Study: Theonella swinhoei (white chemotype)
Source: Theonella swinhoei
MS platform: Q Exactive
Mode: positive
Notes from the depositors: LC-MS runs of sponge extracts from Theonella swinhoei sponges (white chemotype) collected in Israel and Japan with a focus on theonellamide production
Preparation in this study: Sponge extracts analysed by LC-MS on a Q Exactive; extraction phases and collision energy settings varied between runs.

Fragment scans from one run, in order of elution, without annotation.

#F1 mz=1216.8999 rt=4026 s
mz_array = [418.9948,361.0261,360.0283,359.0280,357.0677,356.0704,355.0695,344.9748,342.9963,301.0593,300.0621,299.0614,287.0071,286.0096,285.0092,283.0289,281.0503,268.9780,266.9992,240.0956,239.0947,233.1745,227.0219,225.0427,223.0634,221.0837,175.1328,167.0554];
intensity_array = [204,178,271,983,104,177,591,215,132,119,257,999,113,230,922,100,102,196,86,88,397,152,125,526,110,116,313,414];

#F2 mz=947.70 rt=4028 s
mz_array = [534.9708,495.2626,418.9951,360.0295,359.0280,356.0710,355.0693,344.9745,301.0594,300.0623,299.0614,291.2156,286.0107,285.0092,240.0955,239.0948,233.1746,227.0217,226.0429,225.0428,223.0632,221.0835,176.1364,175.1329,167.0554,159.1379,157.1223,149.0448];
intensity_array = [81,73,206,118,487,72,226,225,92,161,789,79,71,407,105,525,356,86,95,467,137,112,97,999,473,107,482,219];

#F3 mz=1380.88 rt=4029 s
mz_array = [418.9945,361.0256,360.0280,359.0278,357.0677,356.0701,355.0695,344.9750,342.9951,301.0587,300.0616,299.0613,287.0065,286.0092,285.0090,283.0279,281.0505,268.9773,266.9982,241.0917,240.0953,239.0947,227.0407,227.0217,226.0430,225.0427,222.0849,221.0842];
intensity_array = [77,141,200,618,73,124,347,143,69,181,297,999,97,151,569,83,113,105,54,94,173,777,80,151,173,824,79,354];

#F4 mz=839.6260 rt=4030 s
mz_array = [795.5389,679.4600,621.4169,367.2691,309.2266,291.2154,234.1779,233.1744,227.2005,176.1360,175.1328,173.1170,159.1378,157.1223,149.0233,118.0946,117.0913,116.0789];
intensity_array = [64,44,42,53,44,53,40,229,232,61,661,48,75,328,57,62,999,66];

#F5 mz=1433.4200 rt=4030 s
mz_array = [418.9947,415.0365,361.0258,360.0284,359.0280,357.0681,356.0703,355.0698,344.9753,342.9956,301.0589,300.0618,299.0615,287.0069,286.0093,285.0091,283.0287,281.0505,268.9773,241.0918,240.0954,239.0948,227.0409,227.0219,226.0432,225.0429,222.0851,221.0844];
intensity_array = [95,54,106,166,500,65,107,316,122,50,159,277,999,64,108,446,91,113,83,100,198,943,83,189,185,956,84,393];

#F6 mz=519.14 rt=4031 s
mz_array = [415.0351,359.0282,346.9745,345.9767,344.9761,301.0594,300.0621,299.0614,283.0282,281.0504,239.0951,225.0429,223.0636,177.1121,167.0554,149.0449];
intensity_array = [49,116,43,67,235,125,237,999,52,106,65,124,89,108,139,213];

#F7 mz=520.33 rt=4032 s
mz_array = [415.0357,360.0273,359.0286,346.9737,345.9767,344.9759,301.0591,300.0618,299.0614,283.0274,281.0506,239.0952,225.0429,223.0635,177.1123,167.0553,149.0448];
intensity_array = [42,45,126,52,84,210,140,300,999,52,101,71,168,140,83,118,210];

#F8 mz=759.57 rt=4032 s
mz_array = [758.0190,757.5221,361.0262,360.0284,359.0279,357.0670,356.0704,355.0695,344.9746,301.0597,300.0622,299.0614,291.2157,287.0071,286.0091,285.0089,268.9788,239.0945,233.1748,227.2005,225.0426,223.0632,184.0735,176.1362,175.1328,167.0555,159.1377,157.1223];
intensity_array = [200,219,192,295,708,141,213,604,162,140,313,999,111,101,171,622,93,144,464,863,297,183,106,100,981,242,125,384];

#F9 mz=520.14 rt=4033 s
mz_array = [415.0361,359.0282,346.9740,345.9762,344.9760,301.0593,300.0621,299.0615,283.0271,281.0504,239.0946,225.0427,223.0635,177.1121,167.0554,149.0449];
intensity_array = [45,110,64,87,228,166,303,999,47,110,74,136,101,48,133,204];

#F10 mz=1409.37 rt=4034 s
mz_array = [418.9946,361.0255,360.0281,359.0279,357.0681,356.0701,355.0696,344.9750,342.9955,341.0167,301.0587,300.0617,299.0613,287.0069,286.0094,285.0091,283.0289,281.0504,268.9773,266.9984,241.0918,240.0952,239.0947,227.0219,226.0431,225.0427,222.0850,221.0842];
intensity_array = [110,139,226,711,62,114,355,187,86,63,139,258,999,87,160,667,104,111,121,69,59,124,631,147,129,694,57,272];

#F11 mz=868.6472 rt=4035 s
mz_array = [425.3097,359.0285,299.0625,291.2155,255.2317,251.1861,234.1789,233.1744,227.2003,176.1366,175.1328,167.0338,159.1384,158.1256,157.1223,149.0232];
intensity_array = [57,70,75,64,114,56,57,345,155,108,999,90,117,62,528,437];

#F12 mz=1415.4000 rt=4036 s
mz_array = [594.9376,536.9685,535.9707,534.9698,503.1063,489.0553,478.9612,476.0059,475.0054,462.9496,461.9496,460.9522,447.3475,431.0875,430.0886,429.0886,421.9928,420.9927,419.9953,419.3158,418.9942,418.0329,417.0353,416.0373,415.0362,402.9770,401.9842,400.9838];
intensity_array = [47,62,79,154,49,84,92,84,205,45,41,159,101,142,210,760,45,130,259,83,781,43,178,297,999,68,83,291];

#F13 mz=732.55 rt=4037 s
mz_array = [534.9678,475.0034,460.9502,420.9900,419.9944,418.9952,415.0370,367.2686,360.0270,359.0278,357.0678,356.0707,355.0696,344.9757,309.2790,309.2269,300.0626,299.0614,291.2163,285.0092,255.2315,251.1850,234.1782,233.1746,227.2002,225.0429,223.0633,215.1638];
intensity_array = [106,182,161,103,136,269,168,144,142,378,155,187,461,155,113,116,172,492,239,208,151,137,102,999,222,203,125,105];

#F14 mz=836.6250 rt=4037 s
mz_array = [795.5463,737.5024,679.4638,621.4191,534.9708,418.9948,415.0375,367.2686,361.0263,360.0285,359.0280,357.0675,356.0695,355.0700,349.2582,344.9756,309.2266,301.0592,300.0621,299.0616,291.2160,285.0090,234.1781,233.1747,227.2005,225.0426,176.1366,175.1330];
intensity_array = [59,76,61,60,90,107,64,86,68,79,181,67,83,174,62,80,65,64,87,233,149,151,68,585,82,87,92,999];

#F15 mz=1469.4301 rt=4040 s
mz_array = [535.9696,534.9703,503.1049,489.0569,477.0014,476.0060,475.0034,462.9503,460.9514,448.3503,447.3463,433.3311,432.0870,431.0870,430.0889,429.0884,420.9927,419.9950,419.3157,418.9941,418.0350,417.0345,416.0368,415.0361,402.9804,401.9843,400.9840];
intensity_array = [49,80,64,80,60,63,178,40,116,52,165,40,50,187,356,999,151,239,112,680,51,200,357,977,55,85,241];

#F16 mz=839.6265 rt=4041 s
mz_array = [795.5415,679.4601,621.4186,291.2167,233.1744,227.2005,176.1365,175.1328,159.1380,157.1223,149.0234,118.0946,117.0913,116.0791];
intensity_array = [42,41,41,43,201,201,60,629,71,315,74,56,999,51];

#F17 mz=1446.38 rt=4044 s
mz_array = [418.9945,361.0258,360.0283,359.0279,357.0687,356.0701,355.0696,344.9748,342.9953,341.0167,324.9857,301.0589,300.0618,299.0614,287.0068,286.0093,285.0091,283.0286,281.0506,268.9774,266.9983,241.0919,240.0954,239.0947,227.0219,226.0432,225.0428,221.0842];
intensity_array = [110,151,242,752,64,126,406,180,94,68,58,150,265,999,109,181,744,107,114,138,71,56,127,616,142,112,634,236];

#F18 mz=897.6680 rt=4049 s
mz_array = [853.5847,795.5424,737.4999,679.4597,621.4166,563.3739,505.3354,367.2683,361.0258,359.0277,309.2266,299.0618,291.2165,285.0087,251.1840,233.1747,176.1362,175.1329,173.1173,167.0555,159.1380,158.1260,157.1223,149.0231,133.0861];
intensity_array = [58,83,77,57,49,59,44,58,49,84,61,120,73,67,51,406,102,999,48,51,132,52,529,123,63];

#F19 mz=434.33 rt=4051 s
mz_array = [177.1121,167.0339,150.0266,149.0233,134.0894,133.0860];
intensity_array = [163,117,84,999,54,587];

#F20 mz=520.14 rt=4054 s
mz_array = [415.0349,360.0277,359.0279,355.0688,346.9741,345.9767,344.9757,301.0590,300.0618,299.0613,281.0502,239.0948,225.0428,223.0635,177.1121,167.0553,149.0448];
intensity_array = [43,45,152,46,55,82,227,176,315,999,100,82,159,125,105,156,196];

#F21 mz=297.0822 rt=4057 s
mz_array = [283.0296,281.0501,144.1746,131.1626,130.1591];
intensity_array = [122,42,96,110,999];

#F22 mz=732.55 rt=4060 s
mz_array = [679.4586,621.4161,563.3740,505.3310,475.0042,460.9503,447.2920,425.3094,418.9955,415.0374,367.2684,359.0278,357.0666,356.0699,355.0701,349.2572,344.9765,309.2776,309.2260,299.0616,291.2163,285.0088,255.2321,251.1848,234.1778,233.1745,227.1994,225.0432];
intensity_array = [117,100,119,93,112,91,150,101,145,127,148,233,99,153,348,91,98,89,127,352,186,137,92,122,151,999,141,126];

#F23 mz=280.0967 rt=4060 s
mz_array = [180.0025,179.0000,160.9894,149.0233,136.9532,118.9428,90.9482,83.0861,72.9378,59.0499,57.0707];
intensity_array = [67,999,509,377,394,587,88,47,44,45,69];

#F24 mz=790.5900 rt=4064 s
mz_array = [737.4997,563.3747,505.3353,475.0019,460.9488,447.2896,425.3105,418.9943,415.0386,389.2497,367.2675,360.0276,359.0282,356.0714,355.0699,344.9757,309.2780,309.2269,300.0609,299.0613,291.2158,285.0088,251.1850,239.0946,234.1784,233.1744,227.2004,225.0422];
intensity_array = [106,114,123,124,179,109,113,194,194,107,135,111,362,166,393,162,121,132,99,429,255,205,134,106,158,999,350,164];

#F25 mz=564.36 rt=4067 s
mz_array = [482.8199,481.8162,479.8194,463.8078,443.8380,426.7924,425.8269,423.8323,415.2714,414.2690,413.2657,408.7800,407.8167,403.7838,381.8013,359.0277,355.0694,344.9759,336.8029,301.1406,299.0613,285.0087,235.9767,223.0637,177.1121,175.1328,175.0963,173.0780];
intensity_array = [49,571,76,71,185,147,602,100,56,347,999,54,368,51,60,199,134,56,49,245,170,55,81,89,442,71,61,65];

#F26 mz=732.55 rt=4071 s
mz_array = [563.3742,534.9675,476.0003,475.0056,460.9510,420.9917,419.9944,418.9948,415.0358,361.0259,360.0279,359.0285,357.0683,356.0700,355.0690,344.9753,309.2263,301.0593,300.0619,299.0615,291.2170,286.0089,285.0088,239.0941,233.1746,227.1996,225.0424,223.0630];
intensity_array = [122,130,138,263,218,135,144,321,219,146,143,416,148,212,519,185,128,158,233,536,201,137,293,123,999,158,188,171];

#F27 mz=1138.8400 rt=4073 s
mz_array = [534.9700,460.9508,419.9945,418.9944,361.0247,360.0285,359.0279,356.0704,355.0695,344.9757,301.0582,300.0616,299.0611,286.0092,285.0087,283.0287,268.9770,239.0946,233.1743,227.0205,226.0429,225.0426,223.0631,221.0840,177.0398,175.1328,167.0553,157.1221];
intensity_array = [187,180,151,382,184,188,700,176,400,327,177,325,999,121,599,130,146,506,146,116,164,698,161,131,122,396,511,177];

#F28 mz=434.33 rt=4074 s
mz_array = [177.1121,167.0338,150.0266,149.0233,134.0892,133.0859];
intensity_array = [179,115,99,999,67,717];

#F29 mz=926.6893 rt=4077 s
mz_array = [853.5894,795.5475,737.5017,621.4174,447.2904,418.9940,367.2685,361.0254,360.0283,359.0274,356.0693,355.0682,309.2267,299.0617,291.2161,285.0088,251.1851,233.1747,227.2000,225.0430,176.1359,175.1328,173.1174,167.0555,159.1380,158.1256,157.1223,149.0449];
intensity_array = [47,45,48,49,49,50,63,52,53,131,66,120,48,179,62,108,53,371,79,52,111,999,50,70,130,61,512,53];

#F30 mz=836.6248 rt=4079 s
mz_array = [795.5440,737.4945,679.4595,621.4200,563.3728,534.9700,460.9473,418.9960,415.0369,361.0258,360.0280,359.0280,357.0674,356.0702,355.0700,344.9754,309.2259,301.0586,300.0613,299.0612,291.2152,285.0087,239.0947,233.1745,227.2005,225.0430,223.0632,175.1328];
intensity_array = [130,98,106,99,92,165,85,218,128,124,159,317,94,118,284,153,93,111,120,385,116,266,90,495,133,156,101,999];

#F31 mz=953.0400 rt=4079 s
mz_array = [534.9680,475.0025,419.9940,418.9943,415.0359,400.9824,367.2674,361.0250,360.0282,359.0279,357.0677,356.0691,355.0693,344.9756,309.2273,301.0585,300.0620,299.0610,291.2158,287.0057,286.0096,285.0086,251.1842,239.0943,234.1772,233.1744,225.0425,223.0629];
intensity_array = [160,112,112,318,145,101,148,185,254,712,136,224,593,289,150,108,216,843,253,120,126,535,126,254,114,999,406,178];

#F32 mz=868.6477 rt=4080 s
mz_array = [853.5867,795.5425,737.5019,679.4565,621.4127,563.3770,505.3326,447.2914,367.2672,359.0281,309.2265,299.0618,285.0097,255.2313,251.1836,234.1775,233.1747,227.2007,176.1360,175.1328,173.1166,167.0336,159.1378,157.1222,149.0234];
intensity_array = [50,49,111,43,104,95,55,50,43,41,50,99,51,46,40,43,338,116,104,999,53,105,103,544,633];

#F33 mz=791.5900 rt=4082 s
mz_array = [534.9714,475.0018,461.9500,460.9520,418.9938,415.0351,367.2683,362.1373,361.0259,360.0282,359.0297,356.0685,355.0692,349.2562,344.9731,309.2782,309.2236,300.0620,299.0611,291.2161,285.0088,251.1856,239.0945,234.1783,233.1744,227.2004,225.0420,223.0630];
intensity_array = [148,143,68,203,138,149,79,61,165,124,350,163,349,62,130,149,110,139,329,220,180,70,65,80,999,273,223,79];

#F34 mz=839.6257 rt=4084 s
mz_array = [291.2168,233.1745,227.2003,215.1640,176.1363,175.1329,173.1175,159.1381,158.1258,157.1223,149.0233,118.0945,117.0913,116.0791];
intensity_array = [44,241,154,44,69,653,45,83,41,370,58,71,999,58];

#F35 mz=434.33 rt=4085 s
mz_array = [177.1120,167.0338,150.0266,149.0233,134.0894,133.0859,130.1591];
intensity_array = [180,125,92,999,59,706,94];

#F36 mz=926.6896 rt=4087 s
mz_array = [795.5375,737.5005,563.3762,418.9974,361.0262,360.0280,359.0275,357.0664,356.0694,355.0690,344.9743,301.0599,300.0619,299.0615,286.0095,285.0093,251.1855,239.0947,233.1742,227.2003,225.0432,223.0628,176.1364,175.1328,167.0556,159.1378,157.1223,149.0450];
intensity_array = [64,72,70,111,110,97,266,62,103,193,79,108,109,303,74,212,77,74,416,64,127,71,115,999,98,115,500,107];

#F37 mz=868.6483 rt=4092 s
mz_array = [853.5864,621.4132,359.0280,299.0617,291.2159,255.2319,251.1846,233.1744,227.2005,176.1360,175.1328,173.1172,159.1379,157.1222,149.0234];
intensity_array = [58,56,57,65,62,69,59,327,106,93,999,58,126,503,325];

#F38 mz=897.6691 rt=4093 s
mz_array = [853.5948,795.5443,737.5011,679.4637,621.4175,563.3754,505.3327,447.2913,418.9951,367.2670,359.0286,355.0692,344.9769,309.2265,299.0618,291.2162,285.0092,233.1745,215.1644,176.1360,175.1329,173.1175,167.0555,159.1379,157.1222,149.0232];
intensity_array = [90,84,89,56,51,59,54,56,60,59,81,70,64,52,118,81,92,319,53,95,999,59,77,117,479,70];

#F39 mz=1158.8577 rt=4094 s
mz_array = [419.9944,418.9940,361.0266,360.0286,359.0281,357.0665,356.0699,355.0694,344.9753,301.0588,300.0620,299.0614,287.0063,286.0101,285.0090,283.0282,281.0500,268.9775,240.0950,239.0947,233.1744,227.0215,226.0432,225.0428,223.0636,221.0841,175.1328,167.0554];
intensity_array = [110,219,155,241,704,111,154,399,218,135,280,999,101,170,652,91,116,155,109,469,258,147,135,690,184,148,598,403];

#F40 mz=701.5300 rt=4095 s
mz_array = [699.9766,699.4755,419.9928,418.9947,367.2694,361.0264,360.0286,359.0283,357.0664,356.0709,355.0696,312.3267,300.0620,299.0611,291.2157,286.0101,285.0093,233.1745,228.2034,227.2004,225.0425,223.0634,176.1362,175.1328,167.0553,157.1223,149.0448,149.0235];
intensity_array = [736,905,93,166,97,95,246,600,142,248,785,187,208,713,126,125,665,531,103,619,231,250,100,999,121,453,152,185];

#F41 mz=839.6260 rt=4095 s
mz_array = [795.5413,737.5043,679.4627,621.4152,563.3765,505.3350,389.2525,309.2273,251.1851,233.1747,227.2003,176.1364,175.1329,173.1169,159.1378,157.1223,149.0235,118.0946,117.0913,116.0790];
intensity_array = [50,58,47,59,52,54,49,44,40,245,172,56,630,43,72,307,56,75,999,50];

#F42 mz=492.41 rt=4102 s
mz_array = [326.8181,309.8100,308.8078,280.8127,167.0338,149.0233];
intensity_array = [64,47,246,46,167,999];

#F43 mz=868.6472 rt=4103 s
mz_array = [853.5876,795.5479,737.5024,679.4572,621.4209,563.3763,534.9713,505.3331,447.2927,359.0279,309.2273,299.0605,291.2160,285.0092,255.2316,251.1849,233.1746,227.2002,225.0434,176.1365,175.1329,173.1172,167.0555,167.0337,159.1379,157.1223,149.0443,149.0233];
intensity_array = [132,134,121,91,149,74,40,77,90,43,78,114,67,42,73,42,318,159,67,86,999,66,74,111,81,487,41,604];

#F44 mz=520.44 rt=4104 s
mz_array = [415.0371,360.0291,359.0286,346.9735,345.9763,344.9760,301.0589,300.0618,299.0616,283.0273,281.0504,239.0948,225.0427,223.0637,177.1124,167.0555,149.0450];
intensity_array = [49,45,143,72,107,249,174,335,999,58,113,70,179,116,133,144,217];

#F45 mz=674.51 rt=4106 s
mz_array = [475.0035,420.9927,418.9941,359.0279,358.0665,357.0670,356.0701,355.0695,301.0598,300.0622,299.0609,291.2158,287.0065,285.0094,233.1748,228.2039,227.2004,225.0430,223.0633];
intensity_array = [42,40,89,45,41,82,41,92,54,64,130,47,46,62,225,208,999,51,41];

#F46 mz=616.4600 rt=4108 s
mz_array = [614.3444,580.5386,579.5349,419.9945,418.9939,400.9840,359.0277,358.0677,357.0673,356.0700,355.0702,344.9753,313.2733,309.2268,301.0589,300.0612,299.0608,287.0063,285.0099,283.2635,234.1779,233.1742,228.2036,227.2003,223.0630,177.1121,176.1361,175.1329];
intensity_array = [227,55,71,58,123,62,65,61,78,58,58,59,66,67,60,63,113,57,75,91,54,397,116,465,57,81,98,999];

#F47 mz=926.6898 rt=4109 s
mz_array = [911.6297,853.5826,795.5461,737.4989,679.4584,621.4171,505.3366,447.2907,361.0254,359.0272,356.0685,355.0692,309.2261,299.0621,291.2160,285.0087,251.1846,233.1748,227.2010,225.0428,176.1360,175.1328,173.1174,167.0553,159.1378,158.1252,157.1222,149.0451];
intensity_array = [100,118,164,166,140,150,103,100,52,231,53,161,93,197,112,224,54,408,52,119,56,999,48,50,143,47,545,51];

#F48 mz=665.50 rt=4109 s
mz_array = [663.4536,551.3284,496.2683,495.2652,447.2928,439.2026,418.9974,367.2686,360.0291,359.0280,355.0691,342.9957,341.0169,324.9868,309.2267,299.0611,291.2166,285.0092,239.0947,233.1745,227.2004,225.0426];
intensity_array = [60,88,145,330,45,94,42,73,44,999,132,48,72,43,56,129,47,181,121,211,138,132];

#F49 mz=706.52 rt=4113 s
mz_array = [607.3896,552.3314,551.3303,534.9693,496.2699,495.2659,460.9507,439.2024,418.9946,367.2677,359.0269,357.0660,356.0693,355.0688,309.2269,301.0594,299.0615,291.2162,285.0092,283.2622,277.2153,255.2318,234.1776,233.1742,227.2003,225.0424,223.0630,215.1637];
intensity_array = [96,183,440,93,185,584,94,78,110,130,134,111,95,186,117,85,177,97,122,120,77,98,84,641,999,87,91,76];

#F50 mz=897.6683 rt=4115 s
mz_array = [853.5889,795.5406,679.4630,621.4227,505.3331,359.0274,355.0695,299.0610,285.0087,251.1848,233.1749,225.0426,176.1361,175.1328,167.0553,159.1378,157.1222,149.0449,149.0233,130.1591];
intensity_array = [82,43,81,46,48,127,105,170,123,81,355,41,48,999,44,107,486,47,120,51];

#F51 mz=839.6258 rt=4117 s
mz_array = [795.5386,737.4999,679.4598,621.4165,563.3770,505.3344,367.2683,299.0608,291.2165,233.1745,227.2003,176.1360,175.1329,173.1177,159.1380,157.1223,149.0233,118.0946,117.0913,116.0794];
intensity_array = [41,54,45,45,45,50,48,41,55,244,186,62,621,42,68,330,53,65,999,41];
